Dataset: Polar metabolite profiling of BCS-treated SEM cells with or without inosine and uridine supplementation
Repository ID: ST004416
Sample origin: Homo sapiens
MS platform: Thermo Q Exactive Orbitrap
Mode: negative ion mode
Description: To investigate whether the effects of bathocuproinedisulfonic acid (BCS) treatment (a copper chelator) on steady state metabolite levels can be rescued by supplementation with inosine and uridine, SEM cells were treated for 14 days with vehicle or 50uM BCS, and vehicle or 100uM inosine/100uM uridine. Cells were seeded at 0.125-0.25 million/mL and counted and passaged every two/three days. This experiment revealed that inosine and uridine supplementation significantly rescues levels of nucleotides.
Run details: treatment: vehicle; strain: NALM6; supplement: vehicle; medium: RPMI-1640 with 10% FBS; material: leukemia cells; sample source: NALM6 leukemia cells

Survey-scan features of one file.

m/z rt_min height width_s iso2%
129.021 6.40 3.1e7 23 1
461.074 6.40 4.2e6 20 -
259.046 6.40 2.3e6 27 12
85.029 6.40 2.3e6 35 -
180.068 6.40 1.8e6 16 -
171.031 6.42 8.8e6 20 -
206.031 6.42 5.9e6 20 -
75.009 6.42 2.9e6 14 -
323.062 6.46 5.5e6 36 2
406.043 6.46 4.8e6 18 18
409.043 6.46 2.7e6 28 -
89.024 6.48 5.1e6 10 -
190.037 6.65 4.4e6 61 -
130.016 6.65 3.9e6 29 -
99.009 6.73 2.0e6 10 -
87.009 6.73 1.8e6 14 -
395.063 6.77 1.9e6 9 -
103.004 6.81 6.0e6 5 -
195.052 6.83 1.1e7 17 -
164.029 6.83 2.8e6 5 -
94.981 6.83 2.3e6 22 -
367.069 6.85 4.6e6 13 3
339.074 6.85 4.3e6 12 -
245.043 6.86 3.9e6 13 -
309.063 6.88 7.6e6 17 -
336.061 6.90 2.1e6 19 -
308.067 6.90 1.8e6 15 -
165.041 6.92 2.9e7 16 1
337.058 6.92 8.5e6 21 2
355.052 6.92 3.4e6 25 -
103.004 6.94 6.4e7 7 -
129.021 6.94 1.0e7 9 -
75.009 6.94 2.7e6 8 -
279.053 6.96 6.2e7 17 2
278.056 6.96 1.5e7 17 -
136.034 6.96 1.1e7 7 -
320.998 6.96 4.1e6 15 -
309.053 6.96 2.3e6 16 -
163.026 6.98 2.5e8 17 1
135.031 6.98 2.4e8 16 1
327.057 6.98 7.4e6 15 4
349.039 6.98 2.1e6 16 -
75.009 7.00 2.5e6 7 -
341.018 7.00 2.4e6 15 -
173.010 7.02 1.2e7 29 -
87.009 7.02 2.0e6 13 -
163.033 7.02 1.8e6 17 -
307.048 7.04 1.1e8 21 -
335.043 7.04 1.0e8 22 2
306.052 7.04 2.7e7 21 -
334.047 7.04 2.5e7 23 -
369.013 7.04 2.6e6 19 -
263.058 7.04 2.6e6 19 -
145.015 7.08 3.9e6 9 -
129.021 7.23 9.7e6 16 -
365.993 7.25 1.1e7 22 2
309.046 7.25 8.2e6 30 -
94.981 7.25 3.5e6 39 -
115.005 7.27 4.4e6 3 -
87.009 7.27 3.4e6 10 -
129.021 7.31 9.4e6 6 -
144.008 7.31 2.7e6 29 -
351.038 7.31 2.6e6 18 -
99.009 7.31 2.1e6 30 -
99.009 7.39 2.5e6 5 -
87.009 7.40 4.6e6 8 -
381.048 7.40 2.1e6 35 -
363.038 7.42 7.7e6 38 4
317.032 7.42 2.1e6 22 -
362.041 7.42 2.1e6 31 -
129.021 7.50 1.2e7 9 -
147.020 7.50 8.0e6 8 -
145.008 7.52 2.0e6 10 -
345.027 7.52 1.9e6 24 -
145.009 7.54 5.2e6 13 -
71.014 7.56 3.4e6 13 -
291.036 7.58 1.6e7 13 2
129.021 7.58 1.3e7 5 -
292.072 7.58 5.0e6 18 -
242.080 7.58 4.2e6 20 -
144.969 7.58 2.2e6 9 -
391.032 7.62 4.1e6 32 -
145.015 7.63 9.1e8 20 1
115.005 7.63 2.8e7 22 1
180.992 7.63 9.9e6 17 32
99.009 7.63 4.8e6 15 -
337.041 7.63 4.7e6 19 -
71.014 7.63 4.2e6 8 -
214.997 7.63 3.8e6 18 -
161.010 7.63 3.1e6 34 -
321.046 7.63 2.1e6 17 -
175.017 7.63 1.9e6 10 -
231.051 7.67 3.4e6 13 -
365.053 7.69 9.6e6 17 -
364.057 7.69 2.5e6 16 -
383.047 7.69 1.9e6 16 -
191.021 7.71 3.7e7 45 2
129.021 7.71 2.4e7 15 -
143.000 7.71 1.3e7 15 -
87.009 7.71 1.1e7 23 -
311.062 7.71 5.0e6 11 -
195.052 7.71 3.9e6 13 -
145.062 7.71 2.1e6 8 -
85.029 7.71 1.9e6 9 -
144.970 7.71 1.9e6 13 -
165.041 7.73 1.8e8 10 1
226.997 7.73 3.9e7 15 35
147.031 7.73 8.6e6 115 -
208.986 7.73 7.1e6 14 31
99.009 7.73 5.8e6 9 -
323.062 7.73 3.5e6 28 -
339.074 7.75 2.0e7 11 19
309.063 7.75 6.0e6 16 -
338.078 7.75 4.4e6 13 -
175.018 7.75 3.9e6 11 -
98.967 7.75 2.3e6 32 -
226.013 7.75 2.0e6 24 -
96.970 7.79 5.6e6 25 -
337.058 7.81 7.9e6 20 53
349.058 7.81 5.2e6 24 -
336.062 7.81 1.9e6 22 -
88.040 7.84 2.3e6 17 -
265.056 7.86 4.2e6 18 -
168.014 7.88 3.0e6 13 -
331.072 7.92 3.0e6 39 -
435.078 7.94 3.2e6 16 10
151.005 7.96 2.2e6 10 -
169.015 7.98 4.0e6 13 -
662.103 7.98 2.4e6 10 -
319.048 7.98 2.2e6 43 -
145.063 8.02 4.7e6 10 -
347.043 8.02 3.2e6 12 16
375.037 8.04 1.3e7 9 -
245.030 8.04 5.9e6 15 -
393.048 8.04 2.9e6 9 -
174.962 8.06 4.0e6 8 -
71.014 8.07 3.0e6 6 -
101.025 8.11 4.5e6 25 -
124.009 8.13 8.8e7 16 3
300.039 8.13 3.8e7 15 5
358.046 8.13 1.4e7 45 -
119.036 8.13 3.4e6 15 -
249.022 8.13 2.6e6 11 -
87.009 8.15 2.8e7 8 -
175.008 8.15 5.3e6 6 -
174.996 8.15 2.1e6 9 -
175.084 8.17 4.8e6 8 -
211.002 8.17 3.6e6 36 -
175.017 8.19 3.7e7 11 -
175.015 8.19 1.3e7 16 -
175.010 8.19 5.3e6 14 -
174.018 8.21 1.6e7 32 -
174.963 8.21 1.3e7 9 -
213.982 8.21 9.4e6 74 -
322.021 8.21 2.4e6 20 -
73.029 8.21 1.9e6 9 -
271.004 8.21 1.9e6 18 -
393.013 8.21 1.8e6 28 -
353.061 8.23 5.4e6 28 -
176.021 8.23 3.4e6 16 -
175.087 8.25 1.7e7 26 -
351.057 8.27 1.6e8 31 -
113.026 8.27 8.1e6 33 -
86.001 8.27 4.2e6 14 -
175.026 8.29 5.2e9 33 1
115.005 8.29 1.3e8 32 -
361.047 8.29 1.8e6 28 -
87.009 8.30 3.4e7 9 -
175.032 8.32 1.5e8 6 -
175.034 8.32 5.0e7 22 -
175.036 8.32 2.1e7 19 -
85.029 8.32 3.3e6 37 -
155.000 8.34 3.3e6 17 -
359.043 8.38 5.4e7 45 -
352.060 8.38 2.1e7 30 -
373.039 8.38 1.1e7 36 -
175.047 8.38 3.2e6 17 -
253.002 8.38 2.6e6 25 -
71.014 8.40 5.9e6 26 -
375.002 8.40 2.6e6 24 -
157.015 8.40 2.1e6 33 -
174.967 8.42 4.4e6 10 -
176.023 8.42 2.6e6 17 -
175.040 8.44 8.5e6 11 -
175.003 8.46 4.3e6 28 -
86.001 8.46 3.4e6 11 -
83.014 8.46 1.9e6 47 -
127.005 8.48 1.5e7 26 -
99.009 8.51 5.8e6 31 -
86.001 8.51 3.4e6 6 -
197.987 8.53 4.9e7 55 -
146.047 8.53 2.9e7 6 -
534.122 8.53 1.2e7 10 -
128.037 8.53 5.5e6 26 -
175.011 8.53 5.3e6 11 -
155.000 8.55 4.4e6 39 -
169.993 8.57 3.1e6 71 -
112.989 8.59 5.8e6 48 -
111.010 8.59 4.7e6 48 -
99.009 8.59 4.6e6 13 -
199.983 8.59 2.6e6 38 -
277.056 8.61 8.8e6 33 -
390.081 8.61 4.8e6 10 -
182.010 8.61 4.1e6 67 -
406.009 8.61 3.3e6 14 -
323.062 8.61 2.7e6 31 -
247.046 8.61 1.9e6 13 -
214.049 8.63 4.8e6 13 -
408.059 8.63 3.6e6 10 -
229.977 8.63 2.7e6 16 -
96.970 8.63 2.0e6 25 -
321.046 8.65 2.4e6 24 -
573.031 8.67 1.8e6 11 -
138.021 8.69 3.2e6 31 -
367.052 8.71 2.3e7 49 -
306.985 8.71 4.4e6 14 -
94.981 8.71 2.9e6 57 -
570.997 8.71 2.2e6 11 -
153.998 8.72 2.2e7 10 -
506.058 8.72 1.0e7 14 9
175.085 8.72 2.2e6 11 -
503.054 8.74 3.3e7 15 8
304.061 8.74 1.3e7 14 6
307.065 8.74 3.9e6 13 -
113.026 8.76 1.9e6 17 -
174.966 8.76 1.8e6 15 -
175.090 8.78 1.9e6 16 -
75.009 8.80 4.4e6 5 -
347.039 8.82 4.2e6 13 -
99.009 8.82 3.6e6 8 -
171.008 8.86 4.4e6 14 -
375.038 8.88 2.5e7 26 3
435.078 8.88 1.0e7 15 5
75.009 8.88 7.8e6 3 -
111.010 8.88 4.1e6 10 -
89.024 8.88 2.1e6 34 -
87.009 8.92 7.9e6 6 -
374.041 8.92 6.6e6 26 -
461.074 8.92 2.1e6 29 -
319.031 8.97 2.3e6 14 -
392.052 8.99 2.5e6 23 -
393.048 9.01 1.0e7 28 3
368.055 9.01 3.4e6 48 -
117.021 9.01 1.9e6 14 -
426.022 9.03 2.4e6 24 -
89.024 9.07 2.0e6 5 -
385.062 9.09 1.3e7 36 4
606.074 9.11 1.4e7 16 5
111.010 9.11 6.7e6 7 -
302.533 9.11 2.6e6 13 -
339.057 9.13 6.6e6 16 -
117.021 9.13 3.5e6 17 -
83.014 9.15 2.0e6 5 -
101.025 9.19 6.2e6 9 -
87.009 9.20 4.1e7 12 -
361.018 9.20 2.5e6 15 -
75.009 9.20 2.0e6 7 -
145.016 9.22 4.8e6 6 -
426.955 9.22 4.6e6 29 -
83.014 9.26 3.4e6 7 -
191.021 9.32 1.6e8 24 2
147.031 9.32 1.3e8 24 1
409.043 9.32 7.2e7 23 4
209.031 9.32 5.4e7 21 2
427.054 9.32 4.2e7 22 3
87.009 9.32 4.0e7 6 1
391.033 9.32 3.4e7 25 3
401.057 9.32 2.6e7 17 4
419.068 9.32 2.0e7 17 4
383.047 9.32 1.9e7 17 -
408.047 9.32 1.8e7 23 -
165.042 9.32 1.3e7 25 -
426.057 9.32 1.1e7 22 -
83.014 9.32 4.3e6 3 -
390.036 9.34 8.3e6 25 -
85.029 9.34 8.0e6 12 2
341.073 9.34 4.1e6 31 -
71.014 9.34 3.0e6 12 -
425.003 9.34 2.0e6 20 -
129.021 9.36 1.0e8 25 1
111.010 9.36 1.9e7 27 1
99.009 9.36 1.3e7 21 -
89.024 9.36 2.6e6 36 -
101.025 9.38 1.0e7 20 -
83.014 9.38 3.7e6 13 -
127.005 9.40 3.5e6 5 -
105.020 9.40 2.9e6 7 -
75.009 9.44 1.4e7 7 -
277.943 9.45 1.2e7 18 10
145.016 9.45 1.0e7 21 2
105.020 9.49 4.9e6 6 -
207.015 9.51 2.5e7 15 -
163.026 9.51 2.4e7 16 1
407.027 9.51 1.8e7 21 -
75.009 9.51 1.5e7 14 -
127.005 9.51 3.0e6 43 -
425.038 9.57 1.8e7 22 -
101.025 9.57 5.3e6 7 -
406.031 9.57 4.6e6 20 -
424.042 9.57 4.4e6 23 -
94.981 9.63 3.9e6 58 -
333.059 9.65 2.2e6 13 -
101.025 9.67 3.8e6 13 -
105.020 9.74 9.1e6 6 -
96.970 9.74 3.0e6 30 -
99.009 9.74 2.9e6 5 -
395.027 9.76 6.4e6 14 -
94.981 9.76 3.9e6 8 -
115.005 9.78 8.0e6 14 -
351.038 9.78 6.6e6 13 3
133.016 9.80 7.0e7 13 1
377.017 9.80 5.9e6 15 -
319.012 9.80 4.7e6 10 4
275.021 9.80 3.7e6 9 -
177.005 9.80 2.2e6 14 -
349.022 9.82 7.4e6 16 -
333.027 9.82 6.4e6 12 3
348.026 9.82 1.9e6 16 -
363.002 9.82 1.8e6 10 -
179.057 9.84 1.5e7 16 1
168.992 9.84 2.0e6 12 -
170.995 9.92 3.1e6 12 -
99.009 9.92 2.7e6 8 -
392.016 9.92 2.2e6 16 -
393.012 9.94 1.0e7 16 3
135.031 10.00 2.5e8 5 1
135.025 10.05 2.6e6 7 -
437.019 10.07 3.4e6 19 -
423.022 10.11 2.4e8 38 3
422.026 10.11 5.8e7 38 -
415.037 10.11 4.2e6 23 -
135.031 10.13 4.8e8 20 1
207.015 10.13 1.2e8 20 2
565.048 10.15 5.4e6 15 -
117.021 10.15 2.2e6 17 -
456.993 10.17 3.7e6 24 -
135.026 10.17 3.2e6 15 -
735.982 10.21 3.5e6 19 -
505.988 10.25 2.1e7 20 3
527.957 10.27 6.8e6 20 13
263.475 10.27 6.2e6 19 -
380.064 10.27 2.5e6 19 6
426.020 10.29 2.0e6 16 -
129.021 10.33 4.4e6 6 -
379.033 10.34 1.2e7 28 3
363.038 10.34 7.9e6 24 -
378.036 10.34 3.1e6 28 -
94.981 10.36 4.2e6 27 -
362.041 10.36 2.0e6 26 -
105.020 10.40 2.4e6 9 -
94.981 10.50 4.0e6 13 -
129.021 10.56 3.8e6 29 -
391.033 10.58 4.3e6 5 -
335.006 10.64 7.6e6 14 3
119.000 10.66 8.1e6 9 1
136.034 10.66 5.5e6 20 -
334.010 10.66 1.9e6 15 -
335.043 10.77 7.0e6 18 -
94.981 10.85 4.1e6 15 -
425.038 10.89 1.4e7 13 2
88.988 10.89 1.0e7 5 -
424.041 10.89 3.6e6 13 -
267.036 10.89 3.2e6 15 3
88.988 10.93 3.1e7 5 -
165.042 10.93 1.7e7 16 1
209.031 10.93 9.8e6 16 2
427.054 10.93 2.6e6 11 -
304.996 10.99 8.7e6 13 3
303.999 10.99 2.3e6 12 -
307.011 11.01 7.3e6 14 3
88.988 11.03 5.3e7 8 1
220.940 11.03 8.0e6 15 4
273.006 11.05 1.9e6 18 -
298.917 11.07 2.7e6 13 -
148.956 11.07 2.2e6 15 -
94.981 11.16 4.1e6 19 -
88.988 11.18 5.4e7 13 -
96.960 11.20 3.9e6 12 -
205.000 11.22 3.5e6 16 2
96.960 11.32 4.5e6 11 -
94.981 11.32 4.0e6 7 -
409.043 11.34 6.8e6 26 -
391.033 11.34 5.0e6 29 4
504.930 11.40 3.1e6 18 16
191.021 11.42 5.0e7 21 2
482.961 11.44 8.3e6 18 4
154.016 11.44 4.6e6 25 -
129.021 11.44 4.5e6 22 -
111.010 11.44 4.3e6 26 -
251.962 11.44 1.9e6 18 -
423.022 11.48 9.0e6 5 -
422.026 11.48 2.1e6 5 -
96.960 11.54 2.7e6 21 -
338.989 11.56 1.9e6 24 3
94.981 11.60 4.1e6 18 -
88.988 11.62 2.5e6 14 -
363.038 11.72 1.0e7 26 -
94.981 11.74 4.2e6 8 -
106.997 11.74 2.6e6 5 -
362.041 11.74 2.5e6 25 -
